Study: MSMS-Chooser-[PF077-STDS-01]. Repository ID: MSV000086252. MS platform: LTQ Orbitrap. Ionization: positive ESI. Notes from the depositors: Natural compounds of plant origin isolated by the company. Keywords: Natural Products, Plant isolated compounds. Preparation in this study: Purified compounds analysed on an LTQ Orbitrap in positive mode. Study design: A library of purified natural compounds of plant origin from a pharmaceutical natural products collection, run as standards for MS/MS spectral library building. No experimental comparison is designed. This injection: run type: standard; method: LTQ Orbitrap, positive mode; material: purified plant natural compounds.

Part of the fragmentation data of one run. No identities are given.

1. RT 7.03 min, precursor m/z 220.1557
strong (>30%): 134.9561 150.9511 152.9668 168.9617 178.9459 196.9565
medium (5-30%): 61.0114 72.9378 79.0218 90.9481 111.0917 136.0870 137.0821 138.1026 179.0920 220.1552
weak (<5%): 70.0657 109.0760 161.0823 177.1137

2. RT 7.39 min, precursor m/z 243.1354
strong (>30%): 161.0822 202.1085 220.1190 243.1359
medium (5-30%): 55.9471 96.8929 97.0759 109.0755 110.0714 120.0551 124.0870 134.0712 136.0872 153.0985 160.0859 163.0978 179.0927 200.0933 226.1093

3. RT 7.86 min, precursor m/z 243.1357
strong (>30%): 161.0822 202.1087 220.1194 243.1354
medium (5-30%): 56.0503 93.0450 120.0554 121.0762 122.0713 134.0706 149.0820 160.0871 163.0976 175.0977 179.0926 203.1163 216.1246 226.1091
weak (<5%): 95.0607 98.0713 108.0557 119.0609 174.0767 239.2614

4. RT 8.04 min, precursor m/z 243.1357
strong (>30%): 161.0822 202.1086 220.1194 243.1351
medium (5-30%): 93.0450 95.0608 110.0714 119.0607 120.0557 121.0641 122.0713 124.0873 134.0713 163.0985 173.0826 179.0930 226.1086
weak (<5%): 149.0823 160.0872 162.0903 178.9599 188.0913 200.0938 201.1139

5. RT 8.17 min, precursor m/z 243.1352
strong (>30%): 161.0818 202.1080 220.1187 243.1349
medium (5-30%): 93.0448 95.0604 110.0707 120.0553 122.0709 134.0710 136.0865 162.0898 163.0975 175.0972 179.0927 185.0818 203.1153
weak (<5%): 81.0451 141.1038 160.0869 178.9587

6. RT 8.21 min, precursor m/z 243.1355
strong (>30%): 161.0820 202.1084 220.1190 243.1356
medium (5-30%): 81.0450 110.0714 120.0556 124.0865 134.0710 136.0865 149.0820 163.0979 175.0979 179.0920 203.1167
weak (<5%): 109.0763 160.0858 188.1332

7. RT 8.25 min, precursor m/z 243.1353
strong (>30%): 161.0822 202.1086 220.1191 243.1356
medium (5-30%): 83.0611 120.0559 134.0713 163.0983 179.0925 201.1138 216.1242
weak (<5%): 81.0453 97.0759 115.9297 122.0716 185.0832 226.1083 226.9719

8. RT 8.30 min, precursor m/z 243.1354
strong (>30%): 161.0821 202.1086 220.1189 243.1359
medium (5-30%): 81.0452 108.0555 110.0712 120.0556 121.0632 122.0714 134.0726 136.0866 148.0867 159.0669 163.0977 179.0928 201.1128 216.1235

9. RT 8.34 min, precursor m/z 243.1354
strong (>30%): 161.0822 202.1086 220.1195 243.1358
medium (5-30%): 95.0606 110.0714 120.0559 134.0706 162.0903 163.0978 175.0986 179.0933 226.1085
weak (<5%): 81.0450

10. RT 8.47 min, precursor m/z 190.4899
strong (>30%): 105.9631 116.9718 121.9659 122.9643 123.9726 138.9597 139.9879 140.9515 144.9826 167.9626
medium (5-30%): 61.0115 62.0192 67.9356 68.9434 84.9602 102.9484 103.9560 113.9638 115.9641 117.9797 120.9489 121.9569 126.9723 128.9510 131.9746 133.9742 139.9675 145.9803 146.9884 149.9524 153.9592 158.9380 161.9696 167.9987 172.9778 185.9725

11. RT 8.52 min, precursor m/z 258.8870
strong (>30%): 207.8751 225.8858 235.8703
medium (5-30%): 55.9351 84.9601 84.9658 86.9524 92.0116 101.9504 150.9506 152.9508 152.9666 154.9655 155.9744 168.9626 170.9613 182.9449 190.9675 191.9758 194.9613 196.9565 198.9541 212.9562 215.9012 235.8946 235.9642 252.7587 253.8804

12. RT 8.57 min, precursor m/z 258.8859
strong (>30%): 198.9533 207.8757 225.8858 235.8710
medium (5-30%): 84.9600 134.9560 136.9522 150.9508 152.9505 152.9658 154.9621 155.9746 168.9613 170.9604 178.9458 180.9422 180.9842 182.9446 190.9671 191.9754 196.9564 197.8900 197.9581 213.8855 215.9015 230.8905 235.8914 235.9654 253.8806
weak (<5%): 67.0376
